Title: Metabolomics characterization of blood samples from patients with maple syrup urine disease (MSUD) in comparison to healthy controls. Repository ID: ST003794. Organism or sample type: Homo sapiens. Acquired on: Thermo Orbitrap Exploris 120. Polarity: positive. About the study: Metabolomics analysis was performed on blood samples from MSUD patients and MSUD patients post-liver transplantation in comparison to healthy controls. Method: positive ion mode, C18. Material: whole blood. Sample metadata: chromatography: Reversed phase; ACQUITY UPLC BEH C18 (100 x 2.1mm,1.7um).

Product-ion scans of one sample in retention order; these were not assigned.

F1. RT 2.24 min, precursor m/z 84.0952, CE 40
81.0333=34 72.0282=1000 71.0297=25 67.0549=48 63.0229=333 57.0706=29 56.9655=57 56.0561=20
56.0503=142 53.0029=51

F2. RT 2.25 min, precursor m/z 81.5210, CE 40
79.0546=94 71.0295=1000 62.0243=440 56.9654=28 53.0391=26

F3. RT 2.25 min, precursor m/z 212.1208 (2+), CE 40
390.1833=72 262.6364=83 195.0890=164 184.4068=63 178.0614=86 167.0924=158 166.0863=176 150.0625=64
132.5761=150 132.1022=81 130.6307=66 110.0716=705 110.0237=176 86.0971=487 70.0656=1000 69.0704=267

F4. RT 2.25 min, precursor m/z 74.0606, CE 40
74.0605=1000 72.0444=11 72.0282=39 71.5299=61 71.0295=330 63.0232=26 62.5249=22 62.0243=116
58.0290=16 57.0339=76 56.9652=29 56.0581=17 56.0501=38

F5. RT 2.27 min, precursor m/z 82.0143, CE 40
82.0141=121 80.0348=49 71.0295=1000 62.0243=411 56.9653=22 55.0548=83

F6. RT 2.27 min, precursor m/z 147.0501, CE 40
119.0860=664 119.0498=866 91.0542=755 86.9927=571 84.0810=575 84.0450=1000 68.9825=659

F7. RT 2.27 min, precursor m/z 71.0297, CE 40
71.0296=737 66.1522=41 65.6582=35 63.0229=49 62.0242=365 57.0579=280 56.0498=51 55.0548=1000
53.0391=85 53.0028=53

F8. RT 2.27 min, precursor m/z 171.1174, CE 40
171.1178=49 135.0740=20 130.0168=27 129.0200=24 126.1151=77 125.1122=1000 124.1059=176 107.0794=36
107.0012=34 106.0736=24 106.0045=29 88.9904=34 87.9939=37 70.9799=30 69.9836=24

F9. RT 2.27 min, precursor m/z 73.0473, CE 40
73.0472=1000 71.5298=124 71.0295=941 62.9901=51 62.5250=60 62.0243=379 61.0109=182 57.0341=68
56.0583=60 56.0499=122 55.0547=937 55.0185=44 53.0390=56

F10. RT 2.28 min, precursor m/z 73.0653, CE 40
73.0653=454 71.5300=114 71.0296=1000 62.9904=39 62.5251=55 62.0243=388 61.0108=218 58.0420=41
57.0340=58 56.3853=25 56.0582=89 56.0500=82 55.0548=973 55.0184=47 53.0391=67

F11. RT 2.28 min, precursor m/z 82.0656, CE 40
80.0348=37 71.0296=1000 62.0243=490 56.9653=20 55.0548=77

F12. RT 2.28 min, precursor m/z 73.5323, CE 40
72.0285=113 71.5301=136 71.0295=1000 63.0230=31 62.9900=60 62.5250=93 62.3828=29 62.0243=417
61.0110=210 58.9957=31 58.0417=56 57.0343=61 56.0582=106 56.0501=122 55.0548=972 55.0184=60
53.0395=49

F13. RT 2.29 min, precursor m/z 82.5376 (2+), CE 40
100.0245=115 80.0348=38 72.0283=144 71.5302=188 71.0296=1000 63.0230=63 62.5250=84 62.0243=474
55.0548=101

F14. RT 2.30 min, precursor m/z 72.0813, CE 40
72.0812=578 62.9901=20 61.0109=96 57.0579=124 56.0501=35 55.0548=1000 55.0184=49 53.0391=37

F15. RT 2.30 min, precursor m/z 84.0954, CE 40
81.0334=28 72.0282=1000 67.0550=43 63.0230=427 56.9651=36 56.0577=24 56.0503=131 53.0027=35

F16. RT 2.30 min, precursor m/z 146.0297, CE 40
119.0854=687 100.0767=429 91.0545=1000 86.9934=584 84.0811=775 80.0917=407

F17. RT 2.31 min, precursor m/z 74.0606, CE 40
74.0605=1000 72.0281=58 71.5303=51 71.0296=353 63.0229=18 62.5248=15 62.0244=134 58.0294=12
57.0340=61 56.9651=30 56.0580=18 56.0501=38

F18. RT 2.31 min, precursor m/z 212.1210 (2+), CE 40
195.0874=201 189.1814=68 185.5191=69 185.0318=73 167.0926=142 166.0862=210 132.5769=118 122.0711=110
110.0715=548 110.0236=244 98.0239=112 86.0969=424 80.1553=65 79.1218=67 78.0036=64 70.0656=1000
69.0705=322 53.5298=70

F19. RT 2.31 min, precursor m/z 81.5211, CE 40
79.0547=74 71.0296=1000 62.0243=476 56.9653=29 53.0394=21

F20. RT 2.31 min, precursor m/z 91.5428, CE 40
83.0143=34 82.0141=149 80.0356=39 74.0468=66 73.0473=1000 72.9376=175 72.0281=38 71.0293=110
65.0391=300 62.0243=55 56.9653=73

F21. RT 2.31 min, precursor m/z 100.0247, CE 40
100.0247=1000 83.0858=264 83.0500=241 82.0138=766 59.0495=296 58.9539=456 58.0295=230 56.0499=267
55.0547=707

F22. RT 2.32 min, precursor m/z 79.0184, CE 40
79.0215=518 77.0387=221 63.9982=300 63.4112=75 61.0111=313 60.9872=128 56.9654=447 53.0392=1000
53.0029=237

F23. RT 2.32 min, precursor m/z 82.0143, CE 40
82.0141=125 80.0350=36 71.0296=1000 62.0243=489 56.9654=23 55.0548=58

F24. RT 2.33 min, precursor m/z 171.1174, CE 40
171.1171=53 130.0167=32 129.0200=39 126.1156=67 125.1121=1000 124.1059=165 107.0794=37 107.0005=51
106.0729=24 106.0043=51 105.0028=22 88.9904=46 87.9939=57 86.9928=22 70.9801=29 69.9834=27

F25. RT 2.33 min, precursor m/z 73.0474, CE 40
73.0473=769 71.5300=125 71.0296=1000 68.3079=22 62.9899=50 62.5249=39 62.0244=456 61.0110=160
58.0421=38 57.0344=57 56.0583=55 56.0500=77 55.0548=820 55.0184=42 53.0393=34

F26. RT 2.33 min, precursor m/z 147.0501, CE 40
119.0504=741 105.0021=526 91.0543=1000 88.9908=446 86.9938=499 84.0813=593 84.0449=561

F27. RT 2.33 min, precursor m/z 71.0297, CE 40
71.0295=731 62.5251=40 62.0243=230 57.0578=293 56.0503=50 55.0548=1000

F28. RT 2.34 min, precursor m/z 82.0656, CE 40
80.0349=33 71.0295=1000 62.0243=468 55.0548=69

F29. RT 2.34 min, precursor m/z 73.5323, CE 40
72.0284=72 71.5303=152 71.0296=1000 69.1239=21 66.6401=22 63.0235=29 62.9904=55 62.5247=52
62.0244=408 61.0111=168 58.0421=29 57.0341=65 56.0581=61 56.0501=89 55.0548=695 55.0184=23
54.9362=22 53.0391=37

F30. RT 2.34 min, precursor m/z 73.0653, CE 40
73.0653=331 71.5304=130 71.0296=1000 64.7161=22 62.9904=40 62.5248=57 62.0243=366 61.0110=150
58.0416=29 57.0340=40 56.0581=60 56.0500=71 55.0548=795 55.0187=26 53.0392=25

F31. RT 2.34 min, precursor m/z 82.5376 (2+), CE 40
100.0246=115 80.0349=33 72.0282=132 71.5302=188 71.0296=1000 63.0229=52 62.5250=72 62.0243=417
55.0548=81

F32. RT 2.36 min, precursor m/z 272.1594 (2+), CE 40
215.1383=139 186.1229=123 151.8885=127 129.1023=670 116.0703=183 86.0969=772 84.0810=459 84.0444=211
71.2937=128 70.0656=1000 64.4571=117

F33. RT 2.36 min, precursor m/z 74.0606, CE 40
74.0605=1000 72.0285=58 71.5303=71 71.0295=420 63.0231=34 62.5249=24 62.0243=155 58.0295=15
57.0343=66 56.9652=25 56.0581=18 56.0502=41

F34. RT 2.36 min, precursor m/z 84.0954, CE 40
81.0341=28 72.0283=1000 67.0549=37 63.0230=330 57.0342=27 56.9658=25 56.0580=24 56.0502=106
53.0031=31

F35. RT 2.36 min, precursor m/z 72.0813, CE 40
72.0812=655 62.9905=21 61.0110=99 58.0424=20 57.0579=139 56.0500=23 55.0548=1000 55.0186=37
53.0392=41

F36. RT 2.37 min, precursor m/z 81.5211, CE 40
79.0546=63 71.0296=1000 62.0243=473 56.9657=28

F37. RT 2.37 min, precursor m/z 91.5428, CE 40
82.0139=162 73.0473=1000 72.9374=189 71.0299=210 65.0392=318 62.0239=51 56.9654=89

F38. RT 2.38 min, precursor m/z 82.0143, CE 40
82.0142=119 80.0349=43 71.0296=1000 62.0243=505 56.9651=22 55.0548=54

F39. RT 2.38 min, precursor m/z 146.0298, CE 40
119.0853=515 119.0497=943 91.0543=1000

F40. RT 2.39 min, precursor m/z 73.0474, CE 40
73.0473=643 71.5301=110 71.0296=1000 62.9903=39 62.5252=45 62.0243=384 61.2943=28 61.0108=160
57.0339=33 56.0581=59 56.0500=72 55.0548=700 55.0184=27 53.0393=30 50.5171=20
